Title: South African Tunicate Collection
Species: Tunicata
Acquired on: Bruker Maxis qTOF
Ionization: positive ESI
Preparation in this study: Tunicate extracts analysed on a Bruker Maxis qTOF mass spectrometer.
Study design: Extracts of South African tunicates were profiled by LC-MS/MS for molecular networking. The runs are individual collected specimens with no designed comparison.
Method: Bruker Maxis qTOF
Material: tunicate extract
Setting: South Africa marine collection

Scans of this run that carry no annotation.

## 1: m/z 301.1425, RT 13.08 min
91.0487 (430), 212.2365 (999), 299.2146 (447)

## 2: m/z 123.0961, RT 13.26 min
75.0598 (379), 103.9552 (226), 106.0653 (962), 107.0727 (999), 108.0737 (221), 121.0870 (458), 123.0960 (305)

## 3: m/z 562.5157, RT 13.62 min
281.2852 (235), 282.2821 (689), 310.3122 (999), 559.3618 (299), 560.5008 (465)

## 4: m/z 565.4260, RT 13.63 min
281.3009 (66), 282.2801 (252), 283.2781 (73), 309.3313 (40), 310.3107 (205), 311.3157 (56), 327.3399 (39), 562.4016 (52), 562.5247 (80), 563.3796 (33), 563.5398 (30), 565.4265 (999)

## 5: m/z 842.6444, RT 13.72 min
207.1060 (346), 235.1015 (353), 279.0893 (706), 297.0959 (353), 319.1832 (315), 562.3473 (526), 673.4668 (563), 674.4783 (413), 732.5264 (511), 733.4789 (766), 785.5847 (608), 786.5913 (729), 787.5948 (338), 840.6395 (443), 841.1390 (390), 842.6454 (999)

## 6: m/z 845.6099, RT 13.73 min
191.0736 (116), 207.1065 (44), 233.0788 (61), 235.0956 (133), 251.0965 (42), 261.0768 (43), 279.0881 (202), 280.0812 (70), 297.0991 (173), 298.1081 (51), 621.3708 (44), 673.4642 (68), 733.4889 (145), 785.5894 (97), 786.5854 (60), 842.6570 (144), 843.6538 (90), 845.6156 (999)

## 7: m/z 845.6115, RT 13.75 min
207.1024 (54), 251.0959 (54), 261.0810 (69), 279.0879 (177), 280.0876 (57), 297.0976 (193), 298.1061 (56), 561.3322 (60), 673.4710 (59), 674.4681 (53), 733.4829 (60), 734.4913 (68), 785.5916 (141), 786.5876 (69), 787.6116 (59), 842.6553 (93), 843.6533 (89), 845.6119 (999)

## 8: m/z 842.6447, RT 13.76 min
180.1070 (227), 182.1951 (207), 207.1008 (505), 233.0837 (310), 235.0875 (187), 235.1106 (227), 279.0886 (999), 280.0912 (171), 297.0960 (295), 409.2295 (275), 562.3364 (171), 621.3577 (175), 673.4562 (577), 733.4802 (581), 785.6017 (840), 786.6062 (346), 840.6349 (183), 842.6519 (967)

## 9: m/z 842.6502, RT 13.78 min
193.0852 (333), 205.0828 (251), 207.1016 (370), 251.0917 (397), 262.1820 (251), 279.0861 (999), 280.0864 (246), 297.0937 (429), 621.3630 (287), 673.4686 (342), 673.5193 (301), 674.4624 (360), 730.5159 (260), 733.4932 (370), 734.4888 (397), 785.5908 (648), 840.6490 (607), 842.6457 (698)

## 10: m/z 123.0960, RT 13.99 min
92.0489 (129), 103.9507 (118), 106.0639 (473), 107.0725 (999), 108.0722 (228), 121.0907 (162), 123.0986 (270)

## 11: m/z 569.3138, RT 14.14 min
129.9908 (48), 134.1059 (69), 226.9473 (148), 282.2762 (48), 430.9092 (73), 431.9079 (48), 437.2238 (51), 566.5432 (114), 567.2899 (240), 567.3781 (55), 569.3106 (999)

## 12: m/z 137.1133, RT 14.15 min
106.0642 (784), 107.0711 (823), 108.0749 (392), 120.0799 (773), 120.1086 (331), 121.0881 (999), 122.0869 (232), 137.1109 (795)

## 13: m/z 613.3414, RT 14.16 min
216.9240 (84), 226.9567 (54), 265.9687 (60), 530.2781 (84), 610.3019 (87), 611.3231 (168), 613.3439 (999)

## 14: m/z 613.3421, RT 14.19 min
158.9654 (76), 226.9588 (64), 582.3267 (55), 610.3253 (87), 611.3317 (172), 611.8313 (82), 613.3435 (999)
